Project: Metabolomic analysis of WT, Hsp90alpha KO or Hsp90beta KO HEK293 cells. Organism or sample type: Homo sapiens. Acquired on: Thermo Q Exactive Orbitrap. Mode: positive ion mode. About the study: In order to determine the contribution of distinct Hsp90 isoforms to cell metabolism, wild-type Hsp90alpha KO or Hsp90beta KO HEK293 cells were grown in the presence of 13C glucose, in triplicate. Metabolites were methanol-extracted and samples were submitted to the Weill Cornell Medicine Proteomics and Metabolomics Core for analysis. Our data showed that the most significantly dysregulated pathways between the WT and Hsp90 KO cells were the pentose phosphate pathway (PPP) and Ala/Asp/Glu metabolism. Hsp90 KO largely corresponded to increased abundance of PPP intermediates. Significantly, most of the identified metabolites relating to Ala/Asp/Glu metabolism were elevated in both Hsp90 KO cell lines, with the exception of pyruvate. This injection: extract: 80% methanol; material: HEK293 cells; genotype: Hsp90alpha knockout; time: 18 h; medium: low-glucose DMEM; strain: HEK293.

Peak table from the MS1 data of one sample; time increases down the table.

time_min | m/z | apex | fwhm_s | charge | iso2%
14.43 | 968.943 | 3.4e4 | 12 | - | -
14.45 | 511.975 | 3.5e5 | 27 | 1 | -
14.45 | 519.029 | 7.7e4 | 17 | - | -
14.45 | 973.959 | 4.5e4 | 14 | - | -
14.45 | 185.021 | 3.4e4 | 30 | - | -
14.45 | 180.044 | 3.3e4 | 17 | - | -
14.45 | 986.973 | 2.9e4 | 14 | - | -
14.47 | 604.995 | 6.6e4 | 25 | - | -
14.47 | 617.120 | 6.0e4 | 15 | - | -
14.47 | 995.939 | 4.1e4 | 16 | - | -
14.49 | 343.047 | 8.4e4 | 16 | - | -
14.49 | 587.969 | 7.2e4 | 20 | - | -
14.49 | 604.920 | 3.7e4 | 19 | - | -
14.49 | 533.956 | 3.6e4 | 32 | - | -
14.54 | 510.972 | 4.6e4 | 27 | - | -
14.56 | 246.181 | 1.7e5 | 21 | 1 | -
14.56 | 972.975 | 5.9e4 | 14 | - | -
14.58 | 967.959 | 5.4e4 | 18 | - | -
14.60 | 264.053 | 7.6e4 | 24 | - | -
14.60 | 522.987 | 4.7e4 | 19 | - | -
14.62 | 501.018 | 1.0e5 | 19 | - | -
14.62 | 546.987 | 6.0e4 | 14 | - | -
14.62 | 506.035 | 4.1e4 | 15 | - | -
14.66 | 487.001 | 2.9e5 | 19 | 1 | -
14.66 | 315.025 | 7.4e4 | 19 | - | -
14.66 | 966.975 | 4.8e4 | 13 | - | -
14.66 | 562.965 | 4.6e4 | 15 | - | -
14.66 | 619.915 | 3.1e4 | 16 | - | -
14.68 | 510.990 | 1.1e5 | 21 | - | -
14.68 | 581.969 | 4.5e4 | 18 | - | -
14.68 | 508.984 | 2.9e4 | 19 | - | -
14.68 | 971.993 | 2.8e4 | 11 | - | -
14.70 | 505.975 | 3.2e5 | 23 | 1 | -
14.70 | 112.050 | 1.1e5 | 33 | - | -
14.70 | 249.046 | 7.7e4 | 29 | - | -
14.70 | 310.008 | 6.3e4 | 18 | - | -
14.70 | 374.061 | 5.3e4 | 15 | - | -
14.70 | 312.015 | 3.2e4 | 15 | - | -
14.70 | 243.026 | 2.8e4 | 29 | - | -
14.72 | 425.140 | 4.6e4 | 14 | - | -
14.72 | 223.082 | 3.7e4 | 25 | - | -
14.72 | 527.956 | 3.6e4 | 25 | - | -
14.72 | 313.034 | 3.6e4 | 18 | - | -
14.74 | 431.160 | 1.6e5 | 14 | 1 | -
14.74 | 297.056 | 5.5e4 | 19 | - | -
14.74 | 830.009 | 5.2e4 | 15 | - | -
14.74 | 330.095 | 3.7e4 | 14 | - | -
14.74 | 134.045 | 2.9e4 | 33 | - | -
14.77 | 316.051 | 1.3e5 | 18 | 1 | 28
14.77 | 239.139 | 7.1e4 | 180 | - | -
14.77 | 275.024 | 4.0e4 | 20 | - | -
14.77 | 507.980 | 3.3e4 | 22 | - | -
14.79 | 210.061 | 8.7e4 | 13 | - | -
14.79 | 142.050 | 3.6e4 | 315 | - | -
14.79 | 481.123 | 3.2e4 | 14 | - | -
14.81 | 341.003 | 2.7e5 | 24 | - | -
14.83 | 358.029 | 1.3e5 | 22 | - | -
14.83 | 417.144 | 5.6e4 | 15 | - | -
14.83 | 326.002 | 3.6e4 | 20 | - | -
14.83 | 354.007 | 3.0e4 | 20 | - | -
14.85 | 369.005 | 1.7e5 | 22 | - | -
14.85 | 329.013 | 9.7e4 | 22 | - | -
14.85 | 239.005 | 5.1e4 | 20 | - | -
14.87 | 347.023 | 2.4e5 | 25 | - | -
14.87 | 362.985 | 9.7e4 | 23 | - | -
14.87 | 344.013 | 3.9e4 | 20 | - | -
14.87 | 322.992 | 3.7e4 | 22 | - | -
14.89 | 100.039 | 2.9e4 | 322 | - | -
14.91 | 236.998 | 2.4e5 | 22 | 1 | -
14.91 | 487.213 | 1.5e5 | 30 | - | -
14.91 | 365.995 | 3.7e4 | 19 | - | -
14.94 | 306.075 | 1.1e5 | 18 | 1 | -
14.94 | 390.987 | 6.6e4 | 18 | - | -
15.00 | 388.057 | 3.9e4 | 14 | - | -
15.04 | 636.097 | 4.9e4 | 22 | - | -
15.04 | 488.216 | 2.8e4 | 30 | - | -
15.09 | 515.111 | 1.1e5 | 20 | - | -
15.09 | 325.160 | 1.1e5 | 24 | - | -
15.09 | 487.108 | 8.1e4 | 22 | - | -
15.11 | 630.097 | 1.0e5 | 18 | - | -
15.11 | 130.080 | 3.9e4 | 13 | - | -
15.11 | 490.118 | 3.6e4 | 22 | - | -
15.11 | 509.090 | 3.4e4 | 22 | - | -
15.11 | 365.085 | 3.3e4 | 28 | - | -
15.13 | 493.128 | 1.6e5 | 23 | - | -
15.13 | 158.037 | 7.3e4 | 356 | - | -
15.13 | 631.080 | 5.6e4 | 22 | - | -
15.13 | 511.155 | 5.5e4 | 16 | - | -
15.13 | 147.103 | 3.4e4 | 24 | - | -
15.13 | 635.114 | 2.9e4 | 22 | - | -
15.15 | 654.108 | 3.7e4 | 24 | - | -
15.15 | 454.196 | 3.1e4 | 16 | - | -
15.17 | 267.071 | 1.1e5 | 24 | - | -
15.17 | 289.053 | 9.1e4 | 24 | - | -
15.17 | 387.030 | 6.1e4 | 23 | - | -
15.17 | 513.130 | 5.8e4 | 18 | - | -
15.17 | 361.121 | 4.5e4 | 20 | - | -
15.17 | 489.172 | 3.1e4 | 16 | - | -
15.17 | 101.107 | 2.8e4 | 25 | - | -
15.19 | 84.081 | 3.8e5 | 21 | 1 | -
15.19 | 148.110 | 2.2e5 | 19 | - | -
15.19 | 293.218 | 2.1e5 | 14 | 1 | -
15.19 | 191.077 | 1.5e5 | 21 | - | -
15.19 | 329.068 | 4.9e4 | 28 | - | -
15.19 | 639.234 | 4.9e4 | 16 | - | -
15.19 | 468.066 | 3.9e4 | 14 | - | -
15.19 | 112.076 | 3.5e4 | 183 | - | -
15.21 | 156.077 | 2.9e5 | 43 | - | -
15.21 | 358.200 | 2.2e5 | 15 | 1 | -
15.21 | 570.207 | 1.6e5 | 13 | 1 | 16
15.21 | 326.238 | 4.0e4 | 18 | - | -
15.21 | 372.035 | 4.0e4 | 16 | - | -
15.21 | 99.092 | 3.1e4 | 38 | - | -
15.21 | 391.195 | 3.0e4 | 9 | - | -
15.23 | 452.198 | 9.8e4 | 11 | - | -
15.23 | 147.122 | 5.7e4 | 9 | - | -
15.23 | 130.090 | 5.4e4 | 14 | - | -
15.25 | 148.118 | 7.6e4 | 18 | - | -
15.25 | 130.082 | 6.9e4 | 16 | - | -
15.25 | 291.113 | 6.1e4 | 27 | - | -
15.25 | 130.082 | 5.5e4 | 8 | - | -
15.25 | 263.087 | 3.8e4 | 13 | - | -
15.27 | 446.083 | 2.7e5 | 15 | 1 | 11
15.27 | 306.093 | 1.8e5 | 15 | 1 | -
15.27 | 328.075 | 9.2e4 | 13 | - | -
15.27 | 102.124 | 4.4e4 | 18 | - | -
15.27 | 327.079 | 3.2e4 | 24 | - | -
15.27 | 415.153 | 3.0e4 | 18 | - | -
15.29 | 172.133 | 3.3e4 | 261 | - | -
15.34 | 434.985 | 3.8e4 | 18 | - | -
15.38 | 466.112 | 1.1e5 | 16 | 1 | -
15.38 | 469.122 | 1.0e5 | 16 | - | -
15.38 | 364.049 | 9.1e4 | 25 | - | -
15.38 | 673.112 | 5.1e4 | 19 | - | -
15.38 | 199.169 | 4.0e4 | 257 | - | -
15.38 | 674.116 | 3.6e4 | 15 | - | -
15.40 | 692.086 | 5.2e4 | 20 | - | -
15.42 | 670.103 | 2.2e5 | 20 | 1 | 24
15.42 | 697.102 | 3.8e4 | 19 | - | -
15.42 | 157.097 | 3.5e4 | 321 | - | -
15.44 | 528.011 | 2.1e5 | 20 | - | -
15.44 | 147.076 | 2.1e5 | 57 | - | -
15.44 | 675.119 | 1.6e5 | 18 | 1 | -
15.44 | 546.040 | 5.6e4 | 24 | - | -
15.46 | 531.020 | 8.9e4 | 21 | 1 | -
15.46 | 152.056 | 6.7e4 | 23 | - | -
15.46 | 548.990 | 4.2e4 | 21 | - | -
15.46 | 626.990 | 3.1e4 | 20 | - | -
15.48 | 527.007 | 3.2e5 | 24 | - | -
15.48 | 586.993 | 4.0e4 | 24 | - | -
15.48 | 562.993 | 3.5e4 | 21 | - | -
15.48 | 563.977 | 3.1e4 | 24 | - | -
15.51 | 592.010 | 3.6e4 | 20 | - | -
15.51 | 561.943 | 3.3e4 | 27 | - | -
15.51 | 621.973 | 3.0e4 | 24 | - | -
15.53 | 530.018 | 2.6e5 | 21 | - | -
15.53 | 550.997 | 1.5e5 | 27 | 1 | -
15.53 | 541.024 | 7.8e4 | 19 | - | -
15.53 | 129.054 | 2.8e4 | 260 | - | -
15.55 | 545.980 | 2.3e5 | 24 | 1 | 22
15.55 | 168.123 | 6.9e4 | 333 | - | -
15.55 | 199.039 | 2.9e4 | 59 | - | -
15.55 | 154.061 | 2.9e4 | 292 | - | -
15.57 | 703.125 | 8.9e4 | 19 | 1 | -
15.57 | 188.128 | 4.4e4 | 262 | - | -
15.57 | 572.978 | 3.6e4 | 28 | - | -
15.59 | 169.086 | 3.4e4 | 216 | - | -
15.59 | 720.090 | 3.4e4 | 14 | - | -
15.61 | 567.962 | 5.2e4 | 24 | - | -
15.61 | 386.206 | 5.0e4 | 19 | - | -
15.61 | 269.976 | 3.3e4 | 99 | - | -
15.61 | 202.144 | 3.0e4 | 258 | - | -
15.61 | 175.104 | 2.9e4 | 16 | - | -
15.61 | 177.119 | 2.9e4 | 19 | - | -
15.63 | 70.065 | 6.2e4 | 23 | - | -
15.63 | 175.106 | 4.3e4 | 21 | - | -
15.63 | 406.145 | 3.3e4 | 19 | - | -
15.65 | 130.097 | 1.9e5 | 24 | - | -
15.65 | 698.108 | 1.2e5 | 16 | - | -
15.65 | 127.098 | 3.4e4 | 25 | - | -
15.67 | 158.092 | 2.9e5 | 21 | 1 | -
15.67 | 349.230 | 1.2e5 | 14 | - | -
15.67 | 415.036 | 4.4e4 | 23 | - | -
15.67 | 319.119 | 4.1e4 | 21 | - | -
15.67 | 89.060 | 3.0e4 | 312 | - | -
15.67 | 157.108 | 2.9e4 | 21 | - | -
15.69 | 317.059 | 1.2e5 | 20 | - | -
15.69 | 149.023 | 3.6e4 | 315 | - | -
15.72 | 295.077 | 2.7e5 | 22 | 1 | -
15.72 | 175.112 | 1.9e5 | 24 | - | -
15.72 | 175.109 | 8.8e4 | 30 | - | -
15.72 | 175.131 | 5.2e4 | 19 | - | -
15.72 | 469.189 | 3.3e4 | 11 | - | -
15.72 | 213.075 | 2.8e4 | 24 | - | -
15.74 | 219.083 | 1.3e5 | 20 | - | -
15.74 | 136.112 | 5.4e4 | 329 | - | -
15.74 | 179.090 | 5.0e4 | 22 | - | -
15.74 | 371.212 | 4.7e4 | 14 | - | -
15.74 | 76.076 | 4.0e4 | 329 | - | -
15.74 | 357.074 | 3.7e4 | 21 | - | -
15.74 | 355.086 | 3.3e4 | 18 | - | -
15.74 | 175.136 | 3.2e4 | 11 | - | -
15.76 | 166.107 | 2.9e4 | 256 | - | -
15.78 | 392.129 | 4.5e4 | 15 | - | -
15.80 | 755.152 | 7.8e4 | 13 | 1 | -
15.80 | 279.159 | 3.5e4 | 206 | - | -
15.82 | 159.113 | 1.5e5 | 382 | - | -
15.82 | 607.098 | 6.4e4 | 17 | - | -
15.82 | 727.146 | 3.2e4 | 13 | - | -
15.82 | 777.134 | 3.0e4 | 11 | - | -
15.84 | 427.052 | 6.1e4 | 17 | - | -
15.84 | 761.172 | 5.5e4 | 14 | - | -
15.84 | 581.041 | 5.4e4 | 15 | - | -
15.84 | 608.101 | 4.9e4 | 14 | - | -
15.84 | 587.061 | 4.3e4 | 17 | - | -
15.84 | 150.091 | 3.2e4 | 263 | - | -
15.86 | 405.009 | 3.0e5 | 17 | 1 | 10
15.86 | 609.104 | 2.0e5 | 17 | 1 | -
15.86 | 422.035 | 1.9e5 | 17 | 1 | 10
15.86 | 603.023 | 1.9e5 | 17 | 1 | -
15.86 | 609.043 | 1.3e5 | 18 | 1 | 25
15.86 | 136.089 | 1.0e5 | 353 | - | -
15.86 | 603.084 | 9.1e4 | 17 | - | -
15.86 | 410.026 | 8.1e4 | 15 | - | -
15.86 | 614.060 | 6.9e4 | 17 | - | -
15.86 | 601.077 | 5.5e4 | 17 | 1 | -
15.86 | 631.025 | 4.0e4 | 19 | - | -
15.88 | 625.005 | 6.1e4 | 18 | - | -
15.88 | 608.039 | 3.7e4 | 17 | - | -
15.88 | 156.138 | 3.3e4 | 314 | - | -
15.91 | 378.114 | 4.6e4 | 14 | - | -
15.91 | 187.108 | 3.3e4 | 310 | - | -
15.93 | 155.081 | 4.8e4 | 202 | - | -
15.93 | 171.138 | 3.2e4 | 261 | - | -
15.95 | 189.134 | 1.7e5 | 22 | - | -
15.95 | 170.117 | 3.3e4 | 257 | - | -
15.99 | 195.123 | 7.1e4 | 331 | - | -
15.99 | 140.107 | 4.5e4 | 323 | - | -
16.01 | 272.019 | 5.8e4 | 18 | - | -
16.01 | 294.001 | 4.9e4 | 17 | - | -
16.03 | 133.076 | 3.3e4 | 262 | - | -
16.08 | 279.005 | 2.8e4 | 77 | - | -
16.10 | 135.055 | 6.1e4 | 334 | - | -
16.12 | 330.073 | 1.0e5 | 113 | - | -
16.14 | 529.985 | 3.1e4 | 83 | - | -
16.23 | 131.162 | 3.7e5 | 331 | - | -
16.23 | 260.010 | 3.1e4 | 85 | - | -
16.25 | 81.053 | 5.5e4 | 256 | - | -
16.25 | 130.154 | 2.8e4 | 25 | - | -
16.27 | 234.133 | 3.8e4 | 315 | - | -
16.27 | 297.916 | 3.4e4 | 58 | - | -
16.30 | 218.984 | 4.4e4 | 77 | - | -
16.30 | 158.922 | 4.2e4 | 56 | - | -
16.30 | 130.164 | 2.9e4 | 47 | - | -
16.36 | 460.836 | 3.5e4 | 50 | - | -
16.38 | 146.117 | 2.9e4 | 310 | - | -
16.41 | 146.154 | 3.8e4 | 255 | - | -
16.41 | 378.028 | 3.4e4 | 32 | - | -
16.43 | 360.883 | 3.5e4 | 49 | - | -
16.47 | 372.009 | 3.4e4 | 33 | - | -
16.47 | 108.057 | 3.1e4 | 299 | - | -
16.52 | 458.847 | 3.3e4 | 52 | - | -
16.56 | 88.076 | 1.9e5 | 386 | - | -
16.56 | 240.925 | 1.4e5 | 56 | - | -
16.56 | 475.053 | 4.0e4 | 17 | - | -
16.60 | 262.907 | 2.7e5 | 51 | - | -
16.60 | 456.858 | 4.5e4 | 54 | - | -
16.62 | 107.070 | 8.4e4 | 328 | - | -
16.62 | 116.143 | 7.7e4 | 354 | - | -
16.65 | 151.096 | 1.5e5 | 383 | - | -
16.65 | 382.865 | 5.9e4 | 43 | - | -
16.65 | 259.961 | 4.4e4 | 63 | - | -
16.67 | 138.091 | 6.5e4 | 354 | - | -
16.67 | 102.124 | 6.0e4 | 51 | - | -
16.67 | 204.922 | 2.8e4 | 41 | - | -
16.69 | 110.060 | 6.4e4 | 326 | - | -
16.69 | 220.925 | 3.4e4 | 47 | - | -
16.69 | 162.907 | 2.9e4 | 31 | - | -
16.71 | 183.975 | 1.7e5 | 60 | - | -
16.71 | 109.076 | 3.3e4 | 263 | - | -
16.73 | 137.071 | 8.9e4 | 382 | - | -
16.73 | 206.055 | 4.5e4 | 88 | - | -
16.76 | 180.904 | 3.1e4 | 47 | - | -
16.76 | 376.892 | 2.8e4 | 50 | - | -
16.78 | 284.888 | 5.3e4 | 37 | - | -
16.78 | 186.912 | 4.0e4 | 34 | - | -
16.78 | 113.107 | 3.8e4 | 261 | - | -
16.87 | 132.077 | 4.6e4 | 6 | - | -
16.87 | 168.946 | 2.8e4 | 30 | - | -
16.91 | 130.154 | 3.1e4 | 83 | - | -
16.93 | 135.101 | 4.5e4 | 214 | - | -
16.95 | 149.060 | 4.3e4 | 221 | - | -
16.95 | 156.102 | 4.0e4 | 257 | - | -
16.97 | 142.123 | 9.3e4 | 362 | - | -
16.97 | 217.107 | 5.9e4 | 246 | - | -
16.97 | 583.976 | 2.8e4 | 32 | - | -
16.99 | 132.077 | 4.9e4 | 6 | - | -
17.01 | 464.018 | 2.4e5 | 28 | 1 | -
17.01 | 128.107 | 8.1e4 | 373 | - | -
17.01 | 367.044 | 8.0e4 | 23 | - | -
17.01 | 138.086 | 4.1e4 | 249 | - | -
17.01 | 465.993 | 3.4e4 | 27 | - | -
17.01 | 294.206 | 3.1e4 | 313 | - | -
17.04 | 188.176 | 8.7e4 | 97 | - | -
17.04 | 428.037 | 7.4e4 | 23 | - | -
17.04 | 181.163 | 5.0e4 | 325 | - | -
17.04 | 667.104 | 4.3e4 | 13 | - | -
17.04 | 535.077 | 2.9e4 | 18 | - | -
17.04 | 240.050 | 2.9e4 | 15 | - | -
17.04 | 326.089 | 2.9e4 | 16 | - | -
17.06 | 227.060 | 2.4e5 | 166 | 1 | -
17.06 | 339.103 | 1.9e5 | 14 | 1 | -
17.06 | 360.032 | 1.7e5 | 14 | 1 | -
17.06 | 194.045 | 1.5e5 | 14 | - | -
17.06 | 329.005 | 1.4e5 | 367 | - | -
17.06 | 212.055 | 1.1e5 | 14 | - | -
17.06 | 195.088 | 1.1e5 | 375 | - | -
17.06 | 286.055 | 1.1e5 | 15 | - | -
17.06 | 126.091 | 4.1e4 | 135 | - | -
17.06 | 153.102 | 3.4e4 | 305 | - | -
17.06 | 425.139 | 3.3e4 | 14 | - | -
17.06 | 80.518 | 2.9e4 | 10 | - | -
17.08 | 687.110 | 2.5e5 | 15 | 1 | 13
17.08 | 660.172 | 2.3e5 | 13 | 1 | 15
17.08 | 276.071 | 1.6e5 | 15 | 1 | -
17.08 | 709.091 | 5.1e4 | 18 | - | -
17.08 | 555.146 | 5.0e4 | 15 | - | -
17.08 | 401.050 | 4.7e4 | 20 | - | -
17.08 | 785.086 | 4.4e4 | 18 | - | -
17.08 | 689.086 | 4.1e4 | 15 | - | -
17.08 | 464.004 | 3.7e4 | 15 | - | -
17.08 | 807.068 | 3.7e4 | 19 | - | -
17.08 | 73.902 | 3.5e4 | 8 | - | -
17.08 | 130.164 | 3.3e4 | 37 | - | -
17.08 | 787.062 | 3.3e4 | 14 | - | -
17.08 | 711.068 | 3.2e4 | 14 | - | -
17.08 | 765.080 | 2.9e4 | 11 | - | -
17.10 | 406.055 | 1.2e5 | 19 | 1 | -
17.10 | 258.061 | 8.5e4 | 15 | - | -
17.10 | 204.045 | 6.0e4 | 129 | - | -
17.10 | 142.086 | 4.9e4 | 325 | - | -
17.10 | 140.082 | 4.1e4 | 327 | - | -
17.10 | 423.032 | 3.9e4 | 22 | - | -
17.10 | 211.096 | 3.7e4 | 225 | - | -
17.10 | 986.196 | 3.6e4 | 9 | - | -
17.10 | 145.133 | 3.6e4 | 263 | - | -
17.10 | 174.112 | 3.5e4 | 304 | - | -
17.10 | 459.049 | 2.9e4 | 19 | - | -
17.12 | 327.008 | 1.4e5 | 382 | - | -
17.12 | 239.128 | 3.1e4 | 221 | - | -
17.12 | 245.071 | 3.0e4 | 132 | - | -
17.14 | 132.077 | 4.2e4 | 14 | - | -
17.14 | 234.098 | 3.6e4 | 348 | - | -
17.14 | 507.981 | 3.3e4 | 31 | - | -
17.16 | 388.022 | 1.8e5 | 24 | 1 | -
17.16 | 486.000 | 1.0e5 | 28 | - | -
17.16 | 368.047 | 4.0e4 | 22 | - | -
17.16 | 169.097 | 3.3e4 | 77 | - | -
17.16 | 410.004 | 3.3e4 | 28 | - | -
17.16 | 382.014 | 3.0e4 | 22 | - | -
17.18 | 131.118 | 2.2e5 | 390 | - | -
17.20 | 236.113 | 5.9e4 | 322 | - | -
17.20 | 143.118 | 3.1e4 | 310 | - | -
17.23 | 191.128 | 4.5e4 | 335 | - | -
17.29 | 89.115 | 4.0e4 | 315 | - | -
17.31 | 102.131 | 6.1e4 | 47 | - | -
17.38 | 118.123 | 7.9e4 | 329 | - | -
17.38 | 275.978 | 3.3e4 | 23 | - | -
17.40 | 74.060 | 2.4e5 | 332 | - | -
17.40 | 102.125 | 5.8e4 | 35 | - | -
17.40 | 284.888 | 5.2e4 | 14 | - | -
17.42 | 220.925 | 3.1e4 | 14 | - | -
17.42 | 103.125 | 3.0e4 | 216 | - | -
17.44 | 264.011 | 2.8e4 | 109 | - | -
17.47 | 186.034 | 2.9e5 | 149 | - | -
17.47 | 262.907 | 2.4e5 | 17 | - | -
17.47 | 222.005 | 7.1e4 | 22 | - | -
17.47 | 168.946 | 5.1e4 | 13 | - | -
17.47 | 298.944 | 4.9e4 | 16 | - | -
17.47 | 382.865 | 4.7e4 | 14 | - | -
17.47 | 456.858 | 4.3e4 | 16 | - | -
17.47 | 222.914 | 4.0e4 | 14 | - | -
17.47 | 259.961 | 3.9e4 | 21 | - | -
17.47 | 200.932 | 3.4e4 | 16 | - | -
17.47 | 222.000 | 3.3e4 | 108 | - | -
17.47 | 376.892 | 3.0e4 | 17 | - | -
17.51 | 196.119 | 1.1e5 | 4 | - | -
19.53 | 136.062 | 3.5e5 | 7 | 1 | -
19.53 | 132.077 | 3.4e5 | 7 | - | -
19.53 | 212.095 | 3.1e5 | 7 | 1 | -
19.53 | 142.948 | 3.0e5 | 7 | - | -
19.53 | 165.051 | 2.6e5 | 8 | 1 | 14
19.53 | 148.060 | 2.5e5 | 8 | 1 | -
19.53 | 175.119 | 2.3e5 | 7 | - | -
19.53 | 104.992 | 2.0e5 | 7 | - | -
19.53 | 180.978 | 2.0e5 | 8 | - | -
19.53 | 158.012 | 1.7e5 | 8 | - | -
19.53 | 147.076 | 1.7e5 | 6 | 1 | -
19.53 | 222.005 | 1.6e5 | 8 | - | -
19.53 | 118.086 | 1.5e5 | 7 | - | -
